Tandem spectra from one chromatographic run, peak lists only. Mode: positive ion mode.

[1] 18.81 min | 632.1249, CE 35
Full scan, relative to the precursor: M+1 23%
272.072(6); 308.165(100); 343.902(4); 358.406(12)
364.404(6); 386.146(8); 398.205(8); 420.263(5)
436.061(4); 450.086(6); 465.031(6); 469.214(5)
478.682(13); 517.346(5); 522.263(4); 530.533(5)
586.234(8); 600.645(9); 613.320(25); 614.250(36)
619.611(16); 623.585(9)

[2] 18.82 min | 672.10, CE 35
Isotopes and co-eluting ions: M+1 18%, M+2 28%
308.130(6); 324.293(3); 348.128(100); 364.100(17)
365.370(3); 468.205(2); 521.108(3); 542.467(3)
557.545(5); 565.513(8); 609.520(2); 634.040(11)
636.544(2); 652.130(3); 654.002(13); 662.970(3)
664.535(2)

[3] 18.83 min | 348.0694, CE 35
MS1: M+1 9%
119.002(5); 135.924(100); 214.922(4); 268.229(5)
330.119(38)

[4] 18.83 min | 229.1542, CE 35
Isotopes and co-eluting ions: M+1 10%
70.003(7); 113.938(4); 123.936(9); 125.996(4)
141.946(100); 169.953(22)

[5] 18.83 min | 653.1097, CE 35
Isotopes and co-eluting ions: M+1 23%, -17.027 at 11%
306.035(9); 324.090(17); 330.101(4); 420.077(7)
500.102(2); 518.060(3); 542.078(39); 555.271(100)
635.105(16)

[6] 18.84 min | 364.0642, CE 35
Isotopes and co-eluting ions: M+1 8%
135.009(3); 151.987(100); 345.294(3); 354.695(2)

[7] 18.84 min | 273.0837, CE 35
136.926(100); 199.039(2)

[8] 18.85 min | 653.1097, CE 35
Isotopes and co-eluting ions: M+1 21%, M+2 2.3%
306.152(8); 324.039(14); 330.119(3); 420.204(7)
444.212(2); 499.922(3); 542.155(36); 555.312(100)
635.098(18)

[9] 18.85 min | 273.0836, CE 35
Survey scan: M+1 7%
136.924(100); 199.053(3)

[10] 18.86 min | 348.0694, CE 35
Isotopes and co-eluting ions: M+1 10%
118.969(5); 135.952(100); 215.056(7); 268.100(2)
330.151(35); 339.159(3)

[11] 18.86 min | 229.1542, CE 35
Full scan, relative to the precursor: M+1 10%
123.908(9); 125.873(2); 142.049(100); 169.921(19)

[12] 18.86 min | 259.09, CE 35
122.968(49); 130.014(9); 137.015(100); 240.741(2)

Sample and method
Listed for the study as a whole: food metagenome, blank sample
Instrument: LTQ-FT (Thermo Fisher Scientific)
Sample: food: Pork hum; organism: food metagenome
Data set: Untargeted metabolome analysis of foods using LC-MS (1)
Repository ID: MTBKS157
